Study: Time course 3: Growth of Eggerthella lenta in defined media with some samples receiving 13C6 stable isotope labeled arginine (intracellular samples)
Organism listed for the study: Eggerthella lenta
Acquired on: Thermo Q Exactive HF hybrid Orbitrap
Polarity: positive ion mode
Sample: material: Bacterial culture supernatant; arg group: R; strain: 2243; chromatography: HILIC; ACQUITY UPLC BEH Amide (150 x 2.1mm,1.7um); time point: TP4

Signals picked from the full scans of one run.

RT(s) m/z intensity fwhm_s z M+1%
104 214.0499 6.1e4 4 - -
104 547.3474 4.9e4 3 - -
105 156.1021 3.4e5 4 - -
105 214.9726 1.4e5 4 - -
105 128.1072 1.2e5 5 - -
105 213.2124 1.2e5 4 - -
105 148.1122 1.0e5 13 - -
105 174.1128 1.6e5 3 - -
105 141.9288 1.0e5 9 - -
105 154.1341 5.8e4 5 - -
105 234.1152 5.6e4 9 - -
106 64.0740 1.3e5 2 - -
106 214.1267 7.2e4 5 - -
106 248.8630 6.8e4 14 - -
106 608.3855 5.6e4 7 - -
106 98.0137 5.2e4 5 - -
106 313.1438 5.1e4 19 - -
106 123.0917 4.6e4 4 - -
106 119.9753 4.5e4 11 - -
106 182.9777 2.2e5 9 - -
106 328.2334 1.6e5 9 - -
106 333.3196 9.3e4 15 - -
106 99.0137 8.0e4 6 - -
106 184.5399 6.7e4 11 - -
106 194.1734 6.5e4 16 - -
106 156.1497 6.3e4 74 - -
107 141.9525 2.6e5 20 - -
107 182.9760 2.5e5 14 - -
107 146.0601 1.5e5 6 - -
107 342.3372 1.1e5 2 - -
107 200.2372 8.2e4 24 - -
107 248.1286 6.7e4 4 - -
107 97.9651 6.1e4 8 - -
107 99.0918 6.1e4 35 - -
108 89.1074 6.7e4 3 - -
108 208.1699 5.8e4 15 - -
108 117.0741 4.3e4 10 - -
108 223.0544 4.9e4 9 - -
108 337.1214 4.7e4 10 - -
109 214.1457 3.2e5 8 - -
109 298.1341 1.2e5 4 - -
109 214.9774 1.1e5 9 - -
109 221.9938 5.8e4 29 - -
109 198.1599 5.4e4 7 - -
109 161.9736 4.1e4 4 - -
109 198.1769 2.9e5 17 - -
109 196.1805 2.4e5 18 - -
109 329.3166 1.4e5 17 - -
109 196.1560 1.3e5 10 - -
109 327.2017 9.8e4 8 - -
109 221.0113 9.7e4 5 - -
109 560.3276 9.0e4 6 - -
109 140.9668 8.5e4 12 - -
109 196.2198 8.2e4 47 - -
109 146.9875 8.0e4 36 - -
109 384.3474 7.7e4 2 - -
109 217.0979 7.5e4 25 - -
109 231.1301 7.2e4 3 - -
109 250.9853 7.1e4 4 - -
109 604.3541 5.7e4 9 - -
109 153.1388 5.6e4 34 - -
109 449.8143 5.3e4 5 - -
109 84.9458 5.0e4 6 - -
109 129.1387 4.3e4 3 - -
110 78.0423 5.4e4 71 - -
110 260.1686 5.1e4 12 - -
110 196.1615 2.0e5 3 - -
110 228.2322 5.3e4 72 - -
111 214.1157 1.2e5 8 - -
111 71.0492 5.6e4 8 - -
111 209.1837 4.9e4 5 - -
111 379.2492 9.2e4 6 - -
111 428.2493 7.6e4 10 - -
111 109.0226 4.8e4 6 - -
111 536.7277 4.7e4 3 - -
112 158.1654 4.0e5 49 - -
112 197.1683 9.0e4 10 - -
112 214.0469 5.5e4 6 - -
112 187.0168 5.0e4 11 - -
112 128.1183 1.8e5 29 - -
112 144.9757 1.3e5 25 - -
112 144.9770 9.9e4 8 - -
112 128.9631 4.3e4 7 - -
113 309.3269 1.0e5 2 - -
113 87.0041 8.5e4 9 - -
113 416.3737 6.7e4 4 - -
113 94.0653 6.1e4 24 - -
113 133.9271 5.9e4 10 - -
113 106.0651 5.6e4 3 - -
113 194.1734 5.2e4 11 - -
113 200.0745 5.0e4 9 - -
113 183.0040 4.2e4 4 - -
114 123.0937 2.6e5 2 - -
114 107.0730 1.4e5 6 - -
114 121.0884 9.0e4 5 - -
114 241.2282 6.0e4 15 - -
114 214.2045 5.6e4 7 - -
114 145.0973 5.2e4 11 - -
114 105.0700 5.1e4 14 - -
114 399.2472 4.9e4 11 - -
114 84.0445 4.8e4 13 - -
114 121.7179 4.7e4 5 - -
114 152.1071 4.3e4 6 - -
114 114.9353 4.2e4 7 - -
115 74.1086 8.7e4 10 - -
116 432.2809 5.1e5 6 1 18
116 246.1524 5.0e5 12 1 12
116 123.0939 3.4e5 2 - -
116 184.9894 1.3e5 9 - -
116 472.2756 8.6e4 16 - -
116 401.2624 6.7e4 4 - -
116 449.8144 4.7e4 5 - -
116 214.0296 2.2e5 3 - -
116 180.1021 1.3e5 5 - -
116 215.1053 9.5e4 3 - -
116 183.0010 8.8e4 11 - -
116 196.1881 7.5e4 12 - -
116 167.0896 7.2e4 18 - -
117 230.2479 3.5e5 3 - -
117 214.1488 2.5e5 6 - -
117 141.9909 8.6e4 4 - -
117 212.1649 6.7e4 19 - -
119 476.3072 3.5e5 6 1 23
119 198.1768 3.5e5 5 - -
119 141.9527 3.0e5 14 - -
119 196.1615 2.6e5 9 - -
119 227.1755 2.6e5 7 - -
119 144.9760 1.3e5 18 - -
119 370.3683 1.0e5 2 - -
119 516.3014 9.9e4 7 - -
119 97.0398 6.7e4 8 - -
119 198.1599 5.4e4 8 - -
119 421.2601 5.0e4 6 - -
119 309.8954 4.9e4 2 - -
119 159.1493 4.7e4 19 - -
119 215.0350 4.5e4 5 - -
119 355.9328 4.4e4 5 - -
119 77.0390 6.7e5 82 - -
119 214.1452 2.8e5 6 - -
119 353.3533 1.3e5 3 - -
119 214.1192 1.2e5 6 - -
119 248.9627 9.2e4 4 - -
119 141.9887 8.3e4 4 - -
119 208.1543 7.7e4 11 - -
119 140.9668 7.7e4 5 - -
119 168.1023 4.7e4 8 - -
120 99.0135 6.3e4 3 - -
120 141.9996 5.7e4 28 - -
120 125.0905 4.7e4 12 - -
120 89.1074 4.1e4 4 - -
120 330.3007 7.9e4 10 - -
121 242.0112 1.3e5 5 - -
121 214.1260 1.0e5 5 - -
121 228.0082 5.5e4 35 - -
122 214.0549 7.9e4 11 - -
123 130.9666 4.8e5 8 - -
123 176.9596 4.5e5 8 - -
123 112.9560 4.0e5 15 - -
123 214.0331 3.0e5 7 - -
123 258.8861 2.8e5 9 - -
123 276.8971 2.4e5 8 - -
123 169.9774 1.5e5 7 - -
123 363.7899 1.1e5 11 - -
123 156.9536 1.1e5 7 - -
123 300.9148 9.2e4 8 - -
123 560.3280 9.0e4 7 - -
123 342.3369 7.1e4 2 - -
123 159.1687 5.2e4 13 - -
123 140.9667 5.1e4 5 - -
123 197.9801 3.6e5 8 - -
123 520.3335 2.5e5 6 1 36
123 74.0941 1.8e5 13 - -
123 301.9133 1.7e5 7 - -
123 198.9790 1.7e5 6 - -
123 325.3218 1.7e5 3 - -
123 297.9176 1.6e5 8 - -
123 298.9161 7.2e4 9 - -
123 157.9522 7.0e4 7 - -
123 223.1443 6.4e4 5 - -
123 174.1129 4.6e4 4 - -
124 220.0643 1.3e5 5 - -
124 196.1836 8.2e4 6 - -
124 99.0137 8.0e4 3 - -
124 302.3057 5.8e4 4 - -
124 362.8960 5.4e4 4 - -
124 148.9773 5.3e4 5 - -
124 394.3527 5.1e4 11 - -
124 133.9271 4.7e4 34 - -
124 218.9821 4.5e4 3 - -
124 127.1231 4.4e4 7 - -
125 203.9712 3.1e5 6 - -
125 241.0024 2.7e5 5 - -
125 275.8766 1.6e5 6 - -
125 314.9075 5.3e4 5 - -
125 232.1371 4.9e4 9 - -
126 214.0706 4.0e5 16 - -
126 316.9030 3.8e5 6 - -
126 160.0429 1.9e5 6 - -
126 153.9826 9.8e4 7 - -
126 314.3057 8.9e4 4 - -
